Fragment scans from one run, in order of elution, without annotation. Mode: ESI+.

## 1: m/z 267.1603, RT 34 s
+++ (50-100%) at m/z 209.0776 / 179.1036.
++ (10-50%) at m/z 199.0219 / 249.1104 / 231.0997 / 155.0336 / 221.1150 / 191.0683.
+ (0-10%) at m/z 69.0974 / 69.0941 / 123.0412 / 203.0276 / 239.8716 / 201.9834 / 86.8624 / 131.9581 / 98.0916.

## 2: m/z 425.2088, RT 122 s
+++ (50-100%) at m/z 126.1272 / 359.2164.
++ (10-50%) at m/z 361.2219 / 127.1306.
+ (0-10%) at m/z 360.2197 / 128.1341.

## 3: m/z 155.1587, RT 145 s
+++ (50-100%) at m/z 155.1587 / 121.0976.
++ (10-50%) at m/z 92.0600 / 91.0537.
+ (0-10%) at m/z 109.0643 / 137.0592.

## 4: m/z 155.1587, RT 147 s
+++ (50-100%) at m/z 155.1586 / 121.0975.
++ (10-50%) at m/z 92.0600 / 91.0537.
+ (0-10%) at m/z 109.0642 / 137.0592.

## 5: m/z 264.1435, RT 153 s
+++ (50-100%) at m/z 169.0851 / 246.1471 / 218.1540 / 218.1168.
++ (10-50%) at m/z 103.0382 / 183.1000 / 164.1064 / 246.1113 / 145.0855 / 115.0749 / 211.0947 / 241.0378 / 243.0531 / 141.0535 / 72.9297 / 103.0326 / 189.7710 / 160.8613.

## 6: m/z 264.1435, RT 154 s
+++ (50-100%) at m/z 169.0851 / 246.1471 / 218.1531.
++ (10-50%) at m/z 218.1172 / 183.1007 / 246.1115 / 127.0742 / 145.0845 / 103.0385 / 236.1266 / 137.1161 / 115.0743 / 255.1224.
+ (0-10%) at m/z 79.1130 / 65.0902.

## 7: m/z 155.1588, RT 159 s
+++ (50-100%) at m/z 155.1587 / 121.0977.
++ (10-50%) at m/z 92.0600 / 91.0538.
+ (0-10%) at m/z 109.0644.

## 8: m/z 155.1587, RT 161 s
+++ (50-100%) at m/z 155.1585 / 121.0975.
++ (10-50%) at m/z 92.0600 / 91.0537.
+ (0-10%) at m/z 109.0643.

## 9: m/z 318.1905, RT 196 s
+++ (50-100%) at m/z 255.1228 / 169.0856 / 283.1160 / 265.1068 / 300.1941 / 139.0752 / 115.0747 / 195.1006.
++ (10-50%) at m/z 101.0591 / 123.0799 / 113.0593 / 190.0729 / 155.0688 / 237.1116 / 97.0646 / 242.0317 / 206.9667 / 96.9292.

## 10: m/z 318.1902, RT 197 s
+++ (50-100%) at m/z 318.1930.
++ (10-50%) at m/z 255.1228 / 283.1153 / 169.0851 / 265.1046 / 237.1109 / 195.1010 / 115.0752 / 101.0595 / 127.0751 / 123.0802 / 190.0730.
+ (0-10%) at m/z 247.0951 / 181.0847 / 275.1086 / 139.0751 / 197.0798 / 155.0696.

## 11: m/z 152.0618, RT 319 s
+++ (50-100%) at m/z 152.0617.
+ (0-10%) at m/z 145.0645 / 150.0463 / 146.0679 / 103.0538 / 127.0544.

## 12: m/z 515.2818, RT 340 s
+++ (50-100%) at m/z 515.2791 / 383.2031.
++ (10-50%) at m/z 267.1196 / 209.0780 / 253.1405 / 325.1614 / 311.1823 / 197.1143 / 195.0988 / 323.1827 / 367.2442 / 123.0414 / 181.0830 / 255.1198 / 139.0727 / 183.0624.
+ (0-10%) at m/z 223.0932 / 207.0987.

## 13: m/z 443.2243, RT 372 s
+++ (50-100%) at m/z 237.1090 / 123.0412 / 255.1195.
++ (10-50%) at m/z 181.0829 / 311.1471 / 197.0779 / 137.0569 / 183.0621 / 195.0986 / 251.1244 / 223.0933 / 197.1139 / 269.1352 / 295.1509 / 313.1619 / 311.1822 / 237.1425 / 297.1295.

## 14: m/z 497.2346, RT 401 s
+++ (50-100%) at m/z 325.1605 / 251.1246 / 123.0413 / 181.0830 / 223.0937 / 195.0987 / 193.0830 / 267.1197.
++ (10-50%) at m/z 209.0779 / 309.1668 / 237.1093 / 251.0889 / 309.1306 / 137.0571 / 293.1720 / 235.1299 / 295.1513 / 365.1931.

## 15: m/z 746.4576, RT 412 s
+++ (50-100%) at m/z 158.1171.
++ (10-50%) at m/z 159.1205 / 83.0487.
+ (0-10%) at m/z 116.0702 / 116.1064 / 84.0520 / 160.1225 / 98.0958 / 127.0747.

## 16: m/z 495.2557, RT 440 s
+++ (50-100%) at m/z 193.0831 / 123.0412 / 251.1248 / 209.0781 / 435.2360 / 323.1468 / 307.1517 / 237.1093 / 267.1196 / 181.0831 / 249.1092 / 223.0934 / 265.1408 / 235.1295.
++ (10-50%) at m/z 179.0676 / 251.0889 / 163.0728 / 263.1250.

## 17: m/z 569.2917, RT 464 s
+++ (50-100%) at m/z 209.0779 / 123.0412 / 181.0830 / 195.0985.
++ (10-50%) at m/z 253.1404 / 267.1194 / 193.0830 / 325.1617 / 251.1242 / 237.1089 / 137.0567 / 323.1468 / 223.0934 / 235.1298 / 309.1377 / 309.1677 / 197.0780 / 177.0880.

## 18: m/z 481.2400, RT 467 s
+++ (50-100%) at m/z 421.2589 / 309.1672 / 235.1297 / 123.0412 / 251.1245 / 293.1722.
++ (10-50%) at m/z 481.2342 / 193.0829 / 237.1090 / 181.0830 / 293.1360 / 309.1311 / 177.0881 / 251.0891 / 267.1197 / 179.0671 / 221.1139 / 351.1772.

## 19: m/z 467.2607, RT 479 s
+++ (50-100%) at m/z 295.1507 / 467.2560 / 223.0934 / 123.0412.
++ (10-50%) at m/z 179.1038 / 181.0830 / 235.1297 / 195.0987 / 101.0592 / 237.1091 / 137.0568 / 221.1144 / 251.1245 / 293.1714 / 163.0724 / 193.0830 / 177.0881 / 407.2378.

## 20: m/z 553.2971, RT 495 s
+++ (50-100%) at m/z 123.0411 / 251.1245 / 193.0828 / 237.1091.
++ (10-50%) at m/z 209.0777 / 181.0829 / 267.1193 / 235.1297 / 223.0932 / 309.1667 / 195.0986 / 309.1303 / 137.0569 / 177.0884 / 307.1510 / 251.0886 / 325.1610 / 293.1689.

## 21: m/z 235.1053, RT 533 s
+++ (50-100%) at m/z 235.1056 / 151.0387.
++ (10-50%) at m/z 111.0533.
+ (0-10%) at m/z 152.0419.

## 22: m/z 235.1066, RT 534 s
+++ (50-100%) at m/z 235.1058.
++ (10-50%) at m/z 151.0388 / 111.0533.
+ (0-10%) at m/z 152.0420.

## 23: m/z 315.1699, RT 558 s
+++ (50-100%) at m/z 315.1701 / 170.0851.
++ (10-50%) at m/z 154.1081.
+ (0-10%) at m/z 153.1018 / 186.1644 / 114.9609.

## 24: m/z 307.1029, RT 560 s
+++ (50-100%) at m/z 171.0745 / 307.1040 / 153.1017.
++ (10-50%) at m/z 169.0789 / 170.0824.
+ (0-10%) at m/z 116.9567 / 155.1078 / 154.1054 / 181.1331.

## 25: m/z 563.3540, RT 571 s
+++ (50-100%) at m/z 563.3548.
++ (10-50%) at m/z 503.3399 / 123.0414 / 277.1409 / 335.2193 / 235.1304 / 335.1827 / 277.1768 / 193.0831 / 319.1876 / 349.2350 / 333.2034 / 291.1567 / 391.2444 / 319.2243 / 293.1720 / 349.1974 / 221.1154.

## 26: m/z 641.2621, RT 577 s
+++ (50-100%) at m/z 369.1815.
++ (10-50%) at m/z 313.1189 / 255.0775 / 567.1885 / 370.1848 / 181.0256 / 449.1476 / 331.1294 / 623.2508 / 83.0488 / 283.1085 / 393.0851 / 568.1929 / 314.1220.
+ (0-10%) at m/z 337.0224 / 411.0953 / 624.2539 / 355.1305.

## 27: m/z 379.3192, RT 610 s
+++ (50-100%) at m/z 109.1007 / 379.3161 / 123.1164.
++ (10-50%) at m/z 361.3088 / 151.1477 / 95.0851 / 149.1322 / 137.1321 / 123.0801 / 111.1164 / 163.1478 / 137.0957 / 135.1165 / 83.0851 / 121.1008 / 191.1790 / 125.0955 / 177.1632.

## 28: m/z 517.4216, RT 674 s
+++ (50-100%) at m/z 517.4180.
+ (0-10%) at m/z 109.1007 / 123.1166 / 123.0799 / 223.0934 / 499.4083 / 457.4015 / 137.1322 / 83.0854 / 137.0958 / 95.0851 / 455.4211 / 459.3787 / 97.1008 / 251.1254 / 429.4070 / 149.1317 / 135.1167.

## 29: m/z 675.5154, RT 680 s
+++ (50-100%) at m/z 675.5239.
++ (10-50%) at m/z 615.4947 / 601.4800 / 657.5412 / 193.0826 / 503.4081 / 487.4132 / 123.0411 / 587.5226 / 527.4827 / 613.5493.
+ (0-10%) at m/z 209.0786 / 543.4357 / 181.0836 / 153.0512 / 561.4529 / 251.1261 / 573.4463.

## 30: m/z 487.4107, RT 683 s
+++ (50-100%) at m/z 487.4122.
++ (10-50%) at m/z 487.3568.
+ (0-10%) at m/z 486.3990.

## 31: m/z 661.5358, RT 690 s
+++ (50-100%) at m/z 661.5376.
++ (10-50%) at m/z 601.4985 / 123.0410 / 193.0827 / 447.3792 / 587.5054 / 603.4971 / 573.5049 / 153.0517 / 235.1303 / 505.4208.
+ (0-10%) at m/z 165.0877 / 543.4343 / 643.5095 / 599.5201 / 559.4583 / 321.2382 / 545.4423.

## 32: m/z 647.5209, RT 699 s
+++ (50-100%) at m/z 647.5291 / 587.5016.
++ (10-50%) at m/z 181.0831 / 529.4574 / 489.4265 / 123.0413 / 585.5179 / 511.4063 / 589.4999 / 573.4893 / 431.3839 / 629.5290 / 475.4119 / 447.3833 / 531.4360 / 515.4351 / 567.5060 / 545.4466.

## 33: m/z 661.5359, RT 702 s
+++ (50-100%) at m/z 489.3527 / 405.2234 / 561.4835 / 547.4684.
++ (10-50%) at m/z 489.4242 / 195.0987 / 123.0413 / 661.5352 / 490.3574 / 467.3711 / 406.2250.
+ (0-10%) at m/z 548.4703 / 109.1008 / 543.4758 / 468.3744 / 562.4896 / 137.0567 / 173.1171.

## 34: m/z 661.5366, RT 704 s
+++ (50-100%) at m/z 547.4677 / 489.4265 / 661.5459 / 561.4843.
++ (10-50%) at m/z 123.0412 / 601.5188 / 489.3547 / 405.2242 / 153.0519 / 587.5001 / 195.0984 / 193.0826 / 603.4930 / 545.4597.
+ (0-10%) at m/z 137.0568 / 599.5287 / 529.4574 / 559.4635.

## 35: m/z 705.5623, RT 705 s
+++ (50-100%) at m/z 531.4744 / 517.4570 / 459.4156.
++ (10-50%) at m/z 123.0412 / 197.0781 / 705.5522 / 137.0570 / 473.4353 / 195.0992 / 489.4295 / 153.0513 / 587.4940 / 533.3802 / 645.5233 / 211.0927 / 193.0825 / 181.0825 / 223.0929.

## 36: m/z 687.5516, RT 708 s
+++ (50-100%) at m/z 687.5576.
++ (10-50%) at m/z 531.4763 / 627.5316 / 179.0674 / 515.4405 / 517.4586 / 459.4162 / 193.0831 / 587.5005 / 573.4810 / 123.0412 / 629.5062.
+ (0-10%) at m/z 669.5306 / 613.5048 / 585.4753 / 599.4830 / 529.4519 / 263.1588.

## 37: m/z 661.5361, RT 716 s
+++ (50-100%) at m/z 661.5424 / 587.4998.
++ (10-50%) at m/z 123.0412 / 601.4998 / 583.5007 / 545.4568 / 489.4211 / 643.5210 / 153.0511 / 599.5525 / 193.0831 / 181.0827 / 561.4857 / 547.4710 / 209.0769 / 529.4501 / 573.4761 / 541.4813.

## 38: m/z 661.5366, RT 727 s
+++ (50-100%) at m/z 661.5427 / 181.0829.
++ (10-50%) at m/z 123.0409 / 549.3092 / 559.4691 / 543.4681 / 503.4452 / 587.5031 / 193.0832 / 601.5189 / 195.0981 / 583.5009 / 605.3708 / 545.4446 / 573.4797 / 165.0878 / 643.5202 / 137.0561.

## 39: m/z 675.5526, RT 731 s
+++ (50-100%) at m/z 675.5532.
++ (10-50%) at m/z 601.5139 / 123.0411 / 587.5003 / 613.5427 / 557.4861 / 193.0836 / 657.5352.
+ (0-10%) at m/z 617.5201 / 221.1133 / 207.0987 / 165.0885 / 501.4638 / 561.4745 / 615.4892 / 181.0846 / 123.1167 / 423.8258.

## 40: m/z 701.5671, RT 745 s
+++ (50-100%) at m/z 701.5692.
++ (10-50%) at m/z 613.5518 / 639.5677.
+ (0-10%) at m/z 683.5613 / 643.5233 / 193.0837 / 543.4702 / 641.5255 / 627.5203 / 123.0414 / 529.4518 / 501.4623 / 677.0465 / 137.0574 / 659.5613 / 153.0518 / 271.9017 / 398.3256.

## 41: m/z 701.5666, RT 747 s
+++ (50-100%) at m/z 701.5668.
++ (10-50%) at m/z 613.5512 / 193.0823.
+ (0-10%) at m/z 627.5229 / 683.5512 / 641.5329 / 643.5169 / 639.5599 / 543.4663 / 541.4909 / 235.1291 / 277.1413 / 123.0408 / 567.6237 / 177.0882 / 529.4559 / 170.1400 / 382.3922.

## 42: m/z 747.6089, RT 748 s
+++ (50-100%) at m/z 573.5200 / 559.5031 / 501.4637.
++ (10-50%) at m/z 123.0410 / 197.0777 / 747.6023 / 137.0560 / 193.0816 / 181.0824 / 687.5689 / 515.4717 / 153.0507 / 237.1082 / 673.5571.
+ (0-10%) at m/z 211.0929 / 179.1024 / 575.5013 / 221.1137.

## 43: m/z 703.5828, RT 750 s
+++ (50-100%) at m/z 603.5303 / 589.5140 / 703.5836 / 531.4728 / 123.0411.
++ (10-50%) at m/z 643.5515 / 629.5346 / 137.0574 / 585.5138 / 193.0833 / 645.5336 / 685.5593.
+ (0-10%) at m/z 179.0674 / 153.0522 / 571.5022 / 587.4985 / 615.5350 / 181.0840.

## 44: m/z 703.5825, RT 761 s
+++ (50-100%) at m/z 703.5869.
++ (10-50%) at m/z 123.0414 / 589.5183 / 643.5646 / 603.5346 / 531.4767 / 153.0517 / 629.5325 / 209.0776 / 685.5627 / 641.6032 / 625.5406 / 89.0596.
+ (0-10%) at m/z 193.0827 / 181.0838 / 487.4026 / 475.6771 / 447.3080.

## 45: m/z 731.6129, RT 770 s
+++ (50-100%) at m/z 573.5202 / 559.5052 / 181.0830 / 501.4605.
++ (10-50%) at m/z 195.0984 / 123.0414 / 631.5563 / 613.5433 / 671.5770 / 617.5355 / 137.0560 / 69.0445 / 657.5393.
+ (0-10%) at m/z 432.3467 / 292.2712 / 478.8862 / 728.4285 / 192.1603.

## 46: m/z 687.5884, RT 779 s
+++ (50-100%) at m/z 687.5868.
++ (10-50%) at m/z 599.5729 / 629.5352 / 669.5678.
+ (0-10%) at m/z 627.5276 / 543.5062 / 611.5350 / 625.5864 / 109.1009 / 408.9683 / 390.7601 / 110.1379 / 247.1949 / 193.0829 / 227.8765 / 77.8867 / 207.1013 / 125.0197.

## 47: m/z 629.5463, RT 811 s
+++ (50-100%) at m/z 629.5448.
++ (10-50%) at m/z 541.5300 / 611.5374.
+ (0-10%) at m/z 123.0418 / 567.5381 / 133.0854 / 175.8053 / 368.8471 / 424.1071 / 63.0502 / 455.8769 / 455.9852.

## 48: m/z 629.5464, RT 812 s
+++ (50-100%) at m/z 629.5458.
++ (10-50%) at m/z 541.5324 / 611.5333 / 123.0412.
+ (0-10%) at m/z 567.5432 / 226.9725 / 118.1158 / 591.7519 / 133.0852 / 254.7975 / 628.0458 / 186.9325 / 466.7225 / 607.6276 / 69.0406 / 243.8752 / 166.0447 / 219.2455.

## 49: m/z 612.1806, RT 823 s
+++ (50-100%) at m/z 357.0663 / 355.0683 / 239.0940.
++ (10-50%) at m/z 299.0606 / 91.0569 / 356.0691 / 301.0577 / 167.0550 / 241.0910 / 375.0767 / 285.0085 / 420.9911 / 240.0946 / 300.0611 / 303.0194 / 287.0103 / 114.0728 / 221.0833.

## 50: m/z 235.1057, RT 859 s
+++ (50-100%) at m/z 235.1056 / 151.0386.
++ (10-50%) at m/z 111.0532.
+ (0-10%) at m/z 175.1115 / 217.1210 / 226.8935 / 123.0802 / 193.1217 / 177.0904.

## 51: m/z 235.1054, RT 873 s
+++ (50-100%) at m/z 235.1063 / 151.0385.
++ (10-50%) at m/z 111.0531.
+ (0-10%) at m/z 217.1199 / 175.1114 / 193.1219 / 177.0902 / 211.9276.

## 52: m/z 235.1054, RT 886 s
+++ (50-100%) at m/z 235.1061.
++ (10-50%) at m/z 151.0384 / 111.0531.
+ (0-10%) at m/z 217.1218 / 193.1215 / 175.1112 / 189.1273.

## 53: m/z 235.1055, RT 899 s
+++ (50-100%) at m/z 235.1066.
++ (10-50%) at m/z 151.0386 / 111.0533.
+ (0-10%) at m/z 193.1228 / 175.1113 / 217.0869.

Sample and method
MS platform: LTQ Orbitrap Elite
Run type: standard
Material: sea spray aerosol on filter
Dataset: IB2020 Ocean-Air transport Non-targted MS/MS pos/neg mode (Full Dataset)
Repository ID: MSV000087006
